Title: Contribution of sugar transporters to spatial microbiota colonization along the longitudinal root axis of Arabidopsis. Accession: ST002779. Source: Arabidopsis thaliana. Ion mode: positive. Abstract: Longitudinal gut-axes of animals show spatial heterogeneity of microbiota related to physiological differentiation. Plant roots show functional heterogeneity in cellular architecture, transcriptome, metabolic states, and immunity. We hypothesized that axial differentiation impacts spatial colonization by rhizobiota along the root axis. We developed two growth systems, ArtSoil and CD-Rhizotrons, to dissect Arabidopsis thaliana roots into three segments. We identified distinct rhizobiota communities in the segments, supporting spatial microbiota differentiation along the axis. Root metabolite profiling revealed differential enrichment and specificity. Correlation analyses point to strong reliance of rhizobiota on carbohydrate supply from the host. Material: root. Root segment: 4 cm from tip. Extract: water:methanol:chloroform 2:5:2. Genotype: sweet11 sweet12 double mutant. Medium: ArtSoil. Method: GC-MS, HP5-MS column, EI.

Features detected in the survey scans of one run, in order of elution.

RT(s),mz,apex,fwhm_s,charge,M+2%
1288,489.1,2.4e3,1,1,-
1288,206.0,2.4e3,2,-,-
1288,353.1,2.1e3,2,-,-
1288,325.9,2.0e3,2,-,-
1288,535.0,1.7e3,1,1,-
1288,458.9,1.6e3,2,1,-
1288,413.0,1.6e3,2,-,-
1288,443.0,1.1e3,2,-,-
1288,577.1,2.0e3,2,-,-
1290,137.1,1.0e3,1,-,-
1297,357.0,1.1e3,3,-,-
1297,205.1,3.3e3,3,-,-
1297,197.1,4.2e3,2,1,23
1297,259.0,1.7e3,2,1,17
1297,345.0,1.1e3,2,-,-
1297,129.0,6.1e3,2,-,-
1297,219.0,2.1e3,3,-,-
1297,230.1,1.7e3,2,-,-
1297,206.1,1.7e3,4,-,-
1297,293.1,1.7e3,2,-,-
1297,243.0,1.6e3,2,-,-
1297,189.0,1.5e3,5,-,-
1297,143.0,1.4e3,3,-,-
1297,273.0,1.0e3,1,-,-
1298,218.1,4.4e3,2,-,-
1298,318.1,4.3e3,2,-,-
1298,305.1,3.1e3,2,-,-
1298,433.2,3.1e3,2,-,-
1298,231.1,1.6e3,2,-,-
1298,434.2,1.6e3,1,-,-
1298,233.0,1.4e3,2,-,-
1298,291.2,1.2e3,2,1,-
1298,344.0,1.2e3,3,-,-
1298,435.1,1.1e3,2,1,-
1298,289.1,2.9e3,2,1,25
1298,319.1,2.3e3,2,-,-
1298,306.1,1.4e3,2,-,-
1298,271.0,1.2e3,3,-,-
1298,320.1,1.1e3,2,1,-
1298,307.1,1.2e3,2,-,-
1300,299.1,1.2e3,8,-,-
1304,141.0,1.1e3,2,-,-
1306,143.0,1.0e3,10,-,-
1310,222.0,1.2e3,2,-,-
1310,221.0,4.2e3,2,-,-
1310,295.1,2.3e3,2,1,-
1310,223.0,1.3e3,4,-,-
1310,369.1,1.3e3,2,-,-
1310,297.0,1.1e3,3,-,-
1316,299.0,1.8e3,4,1,-
1316,104.0,1.9e3,2,-,-
1317,157.0,2.5e3,2,-,-
1317,101.0,1.8e3,6,-,-
1317,236.0,1.2e3,2,-,-
1317,333.0,1.2e3,2,-,-
1317,252.0,1.0e3,2,-,-
1317,153.0,1.0e3,2,-,-
1317,243.1,7.1e3,2,1,-
1317,271.1,6.5e3,2,1,18
1317,218.1,6.0e3,2,-,-
1317,219.0,3.3e3,2,-,-
1317,309.1,2.9e3,2,1,-
1317,189.0,2.8e3,2,-,-
1317,231.1,2.5e3,1,-,-
1317,245.1,2.4e3,2,-,-
1317,229.0,2.2e3,1,-,-
1317,162.9,2.1e3,17,-,-
1317,203.1,2.0e3,2,-,-
1317,155.1,2.0e3,2,-,-
1317,89.0,1.9e3,5,-,-
1317,161.9,1.1e3,2,-,-
1317,169.0,7.7e3,2,1,14
1317,450.2,4.3e3,2,1,28
1317,319.1,3.0e3,2,-,-
1317,232.0,2.4e3,2,-,-
1317,293.1,2.0e3,2,-,-
1317,235.0,1.6e3,2,-,-
1317,294.1,1.5e3,2,-,-
1317,220.0,1.1e3,2,-,-
1317,259.0,1.0e3,3,-,-
1317,346.1,1.2e3,2,-,-
1319,72.1,1.4e3,14,-,-
1319,116.0,1.9e3,3,-,-
1319,161.0,1.5e3,4,-,-
1319,306.1,1.7e3,2,-,-
1319,318.1,4.0e3,2,-,-
1319,305.1,3.9e3,2,-,-
1319,230.1,3.6e3,2,-,-
1319,293.1,2.2e3,2,-,-
1319,143.0,1.8e3,3,-,-
1319,307.0,1.5e3,3,-,-
1319,233.0,1.1e3,3,-,-
1319,345.0,1.0e3,3,-,-
1320,433.2,3.2e3,2,1,-
1320,320.1,1.5e3,2,-,-
1320,332.0,1.4e3,5,-,-
1320,291.1,1.3e3,2,-,-
1320,190.0,1.1e3,3,-,-
1320,435.2,1.0e3,2,1,-
1320,319.1,2.7e3,2,-,-
1323,206.0,1.5e3,3,-,-
1328,257.1,1.1e3,3,-,-
1329,87.0,1.9e3,24,-,-
1329,406.0,1.0e3,13,-,-
1329,401.0,8.0e3,2,1,-
1329,279.1,4.8e3,2,-,-
1329,205.0,4.7e3,2,-,-
1329,280.1,2.5e3,2,-,-
1329,460.9,2.1e3,2,1,-
1329,353.1,2.0e3,2,-,-
1329,459.0,1.8e3,1,1,-
1329,340.0,1.6e3,3,-,-
1329,235.0,1.6e3,2,-,-
1329,285.0,1.4e3,3,-,-
1329,225.0,1.3e3,2,-,-
1329,384.9,1.3e3,2,-,-
1329,578.1,1.3e3,2,-,-
1329,415.0,7.6e3,2,-,-
1329,505.1,7.0e3,2,1,17
1329,265.0,5.6e3,3,-,-
1329,325.0,5.2e3,2,1,-
1329,371.1,4.1e3,2,1,22
1329,339.0,4.0e3,2,-,-
1329,416.0,3.7e3,2,-,-
1329,399.0,3.5e3,2,1,-
1329,417.0,2.7e3,2,1,15
1329,403.0,2.7e3,2,1,-
1329,489.1,2.5e3,2,1,-
1329,266.0,2.4e3,2,-,-
1329,359.0,2.0e3,2,1,-
1329,413.0,2.0e3,2,1,-
1329,577.2,2.0e3,2,-,-
1329,535.0,1.4e3,2,1,-
1329,323.0,1.2e3,2,-,-
1329,443.0,1.1e3,2,1,-
1329,370.1,5.6e3,2,-,-
1329,145.0,2.8e3,2,-,-
1329,206.1,2.7e3,3,-,-
1329,475.0,2.3e3,2,1,-
1329,472.9,1.2e3,2,1,-
1329,579.1,1.0e3,2,1,-
1329,108.0,1.0e3,16,-,-
1330,487.1,1.1e3,2,-,-
1330,183.1,1.4e3,7,-,-
1331,169.0,4.3e3,2,1,-
1331,243.1,2.2e3,3,-,-
1331,271.1,2.1e3,3,1,25
1331,319.1,1.6e3,3,-,-
1331,231.0,1.3e3,5,-,-
1331,230.0,2.4e3,2,-,-
1331,299.0,2.2e3,5,-,-
1331,157.0,1.3e3,5,-,-
1331,315.0,3.5e3,2,-,-
1331,258.1,1.2e3,2,-,-
1331,316.0,1.3e3,2,-,-
1332,166.0,1.0e3,22,-,-
1332,158.0,1.4e3,7,-,-
1333,156.9,1.4e3,12,-,-
1333,257.1,1.5e3,2,-,-
1334,259.0,1.3e3,7,-,-
1335,197.0,2.3e3,9,-,-
1336,249.9,1.0e3,3,-,-
1339,467.4,1.4e3,2,1,-
1344,315.1,2.2e3,3,1,-
1344,183.0,1.2e3,3,-,-
1347,111.1,1.5e3,3,-,-
1347,68.0,1.0e3,11,-,-
1354,369.1,1.6e3,3,-,-
1359,165.1,1.8e3,2,-,-
1360,237.0,1.3e3,6,-,-
1360,119.0,6.2e3,2,-,-
1360,236.0,1.8e3,4,-,-
1360,238.0,1.2e3,4,-,-
1360,156.9,1.1e3,13,-,-
1361,134.0,4.1e3,2,-,-
1361,179.0,3.0e3,8,-,-
1361,190.0,1.4e3,2,-,-
1361,219.1,2.8e3,5,-,-
1361,220.0,1.2e3,4,-,-
1361,171.0,1.0e3,2,-,-
1361,157.9,1.0e3,12,-,-
1365,169.0,1.7e3,4,-,-
1365,264.0,1.7e3,2,-,-
1365,363.1,1.2e3,2,-,-
1365,361.1,3.6e3,2,1,-
1365,243.0,1.5e3,3,-,-
1365,271.0,1.7e3,2,1,-
1365,232.0,1.4e3,4,-,-
1371,232.1,1.4e3,3,-,-
1372,299.0,2.1e3,12,-,-
1372,265.0,5.5e3,3,-,-
1372,206.1,2.8e3,2,-,-
1372,328.0,2.7e3,3,-,-
1372,280.0,2.0e3,3,-,-
1373,296.1,7.1e3,2,-,-
1373,343.0,5.0e3,3,1,-
1373,297.0,4.8e3,2,1,-
1373,370.1,4.5e3,2,-,-
1373,205.0,4.0e3,3,-,-
1373,279.1,3.5e3,2,-,-
1373,371.1,2.7e3,2,1,26
1373,399.0,2.6e3,2,1,-
1373,145.0,2.5e3,3,-,-
1373,417.0,2.0e3,3,1,17
1373,475.0,1.9e3,2,1,-
1373,266.0,1.8e3,3,-,-
1373,413.0,1.5e3,2,1,-
1373,353.0,1.5e3,2,-,-
1373,235.0,1.2e3,2,-,-
1373,340.0,1.1e3,2,-,-
1373,415.0,6.0e3,2,1,-
1373,401.0,5.7e3,2,1,-
1373,505.1,5.2e3,2,1,16
1373,325.0,3.9e3,3,1,-
1373,403.0,2.5e3,3,-,-
1373,489.0,1.6e3,2,1,-
1373,359.0,1.5e3,2,1,-
1373,181.0,1.1e3,5,-,-
1373,339.0,2.5e3,2,-,-
1373,460.9,1.5e3,2,1,-
1373,534.9,1.1e3,2,1,-
1373,577.2,1.3e3,2,-,-
1374,158.0,1.0e3,8,-,-
1374,157.1,1.1e3,2,-,-
1376,98.0,1.1e3,9,-,-
1376,406.0,1.0e3,6,-,-
1378,206.0,1.5e3,2,-,-
1382,487.1,2.7e3,4,-,-
1382,128.0,1.2e3,9,-,-
1383,488.1,1.2e3,4,-,-
1383,297.1,8.3e3,2,1,-
1384,323.1,1.0e3,2,-,-
1387,206.0,1.1e3,3,-,-
1390,63.0,1.3e3,41,-,-
1392,297.1,5.0e3,2,1,-
1393,232.0,2.2e3,3,-,-
1398,406.0,1.4e3,12,-,-
1399,120.0,2.1e3,3,-,-
1399,118.0,1.1e3,4,-,-
1399,145.1,4.6e3,2,-,-
1399,472.4,3.2e3,3,-,-
1399,143.0,2.6e3,3,-,-
1399,93.0,2.5e3,3,-,-
1399,261.2,2.0e3,2,-,-
1399,175.1,1.4e3,3,-,-
1399,108.0,1.4e3,6,-,-
1399,457.3,1.3e3,2,-,-
1399,247.1,1.1e3,3,-,-
1399,229.1,1.1e3,3,-,-
1399,382.4,7.5e3,2,1,13
1399,109.1,3.5e3,3,-,-
1399,161.0,2.8e3,3,-,-
1399,160.0,2.2e3,2,-,-
1399,146.1,1.9e3,1,-,-
1399,185.0,1.1e3,3,-,-
1400,121.0,4.1e3,2,-,-
1400,367.3,3.4e3,2,1,-
1400,159.0,2.8e3,3,-,-
1400,123.1,2.2e3,3,-,-
1400,173.0,2.0e3,3,-,-
1400,213.1,1.7e3,2,-,-
1400,155.0,1.5e3,3,-,-
1400,215.1,1.4e3,2,-,-
1400,199.1,1.2e3,2,-,-
1400,233.1,1.1e3,4,-,-
1400,107.0,3.3e3,3,-,-
1400,203.1,1.8e3,4,-,-
1400,473.3,1.5e3,2,1,-
1400,256.0,1.1e3,3,-,-
1400,259.1,1.4e3,3,-,-
1400,171.0,1.2e3,3,-,-
1400,232.1,2.7e3,2,-,-
1400,243.1,1.5e3,3,-,-
1400,257.1,2.9e3,3,-,-
1401,258.0,1.8e3,2,-,-
1403,280.0,1.1e3,11,-,-
1404,285.0,1.4e3,9,-,-
1404,204.1,8.3e3,8,-,-
1404,361.1,3.0e3,8,-,-
1404,305.1,1.9e3,5,-,-
1404,318.1,1.9e3,7,-,-
1404,230.1,1.3e3,4,-,-
1405,239.1,2.3e3,5,-,-
1405,319.1,1.2e3,8,-,-
1405,362.1,1.3e3,7,-,-
1405,206.1,2.2e3,6,-,-
1407,333.0,1.0e3,15,-,-
1408,206.0,1.6e3,3,-,-
1409,87.0,1.9e3,78,-,-
1411,141.0,1.5e3,3,-,-
1411,97.1,6.1e3,4,-,-
1411,119.0,5.8e3,3,-,-
1411,81.1,6.3e3,3,-,-
1411,107.1,4.6e3,2,-,-
1411,93.0,3.9e3,3,-,-
1411,121.0,3.6e3,2,-,-
1411,139.1,3.3e3,3,-,-
1411,215.1,3.1e3,2,-,-
1411,123.1,2.5e3,3,-,-
1411,173.0,2.5e3,2,-,-
1411,158.0,2.5e3,3,-,-
1411,160.0,1.9e3,2,-,-
1411,352.2,1.6e3,2,-,-
1411,241.1,1.6e3,2,-,-
1411,229.0,1.5e3,2,-,-
1411,185.0,1.4e3,3,-,-
1411,94.0,1.4e3,3,-,-
1411,225.0,1.2e3,4,-,-
1411,231.0,1.2e3,4,-,-
1411,214.1,1.0e3,2,-,-
1411,394.4,7.4e3,2,1,10
1411,159.1,5.9e3,2,-,-
1411,145.1,5.9e3,2,-,-
1411,105.0,5.3e3,3,-,-
1411,95.1,4.7e3,4,-,-
1411,109.1,4.1e3,3,-,-
1411,351.3,3.9e3,2,-,-
1411,213.1,3.6e3,2,-,-
1411,161.0,3.6e3,3,-,-
1411,379.3,3.3e3,2,1,11
1411,143.0,3.0e3,3,-,-
1411,211.1,2.2e3,3,-,-
1411,155.1,2.1e3,3,-,-
1411,199.0,1.9e3,2,-,-
1411,171.1,1.8e3,2,-,-
1411,372.2,1.7e3,2,-,-
1411,175.1,1.5e3,3,-,-
1411,353.1,1.4e3,3,-,-
1411,469.3,1.4e3,2,1,-
1411,201.0,1.3e3,3,-,-
1411,228.1,1.2e3,2,-,-
1411,122.0,1.2e3,3,-,-
1411,144.0,1.0e3,3,-,-
1411,484.4,6.9e3,2,1,15
1411,130.0,3.0e3,3,-,-
1411,157.1,3.0e3,2,-,-
1411,120.0,2.6e3,2,-,-
1411,137.0,2.1e3,4,-,-
1411,187.0,1.4e3,3,-,-
1411,227.1,1.2e3,3,-,-
1411,108.0,1.2e3,3,-,-
1411,183.1,1.2e3,8,-,-
1411,196.0,1.1e3,3,-,-
1412,345.0,1.1e3,9,-,-
1413,206.1,1.5e3,1,-,-
1414,280.0,1.6e3,8,-,-
1416,206.0,2.1e3,4,-,-
1418,315.0,2.8e3,8,-,-
1420,363.1,1.0e3,3,-,-
1420,333.0,1.1e3,8,-,-
1420,169.0,2.2e3,8,-,-
1420,245.1,1.0e3,3,-,-
1420,361.1,5.3e3,3,1,-
1420,218.1,3.7e3,4,-,-
1420,243.0,2.1e3,3,-,-
1420,271.0,2.0e3,3,-,-
1420,158.0,1.3e3,11,-,-
1420,452.2,1.2e3,2,1,-
1421,393.1,6.8e3,2,1,24
1421,450.2,3.9e3,2,-,-
1421,232.0,2.7e3,2,-,-
1421,219.0,2.6e3,7,-,-
1421,322.1,1.5e3,2,-,-
1421,233.0,1.0e3,3,-,-
1421,321.1,4.0e3,2,-,-
1421,451.2,1.9e3,3,-,-
1421,323.0,1.1e3,4,-,-
1422,205.0,3.6e3,7,-,-
1422,413.0,1.3e3,3,-,-
1422,370.1,4.4e3,3,-,-
1422,353.0,1.7e3,3,-,-
1422,504.1,7.3e3,3,-,-
1422,415.0,5.6e3,4,1,-
1422,505.1,5.2e3,3,1,13
1422,324.9,3.6e3,4,1,-
1422,403.0,2.5e3,4,1,-
1422,417.0,2.2e3,3,1,-
1422,461.0,1.6e3,3,1,-
1422,340.0,1.4e3,2,-,-
1422,401.0,5.3e3,3,1,-
1422,279.0,3.4e3,3,-,-
1422,371.1,2.9e3,3,-,-
1422,206.1,2.8e3,5,-,-
1422,339.0,2.5e3,3,-,-
1422,399.0,2.3e3,3,1,-
1422,280.0,2.1e3,4,-,-
1422,474.9,1.9e3,3,1,-
1422,577.2,1.4e3,3,1,-
1423,489.0,1.6e3,3,-,-
1423,359.0,1.5e3,4,-,-
1433,206.1,1.6e3,4,-,-
1435,115.0,3.9e3,5,-,-
1435,104.0,1.7e3,4,-,-
1435,199.1,4.0e3,2,-,-
1435,139.1,3.0e3,2,-,-
1435,98.0,1.5e3,3,-,-
1435,165.1,4.3e3,3,-,-
1435,229.1,3.9e3,2,-,-
1435,302.2,2.9e3,2,-,-
1435,233.2,2.5e3,3,-,-
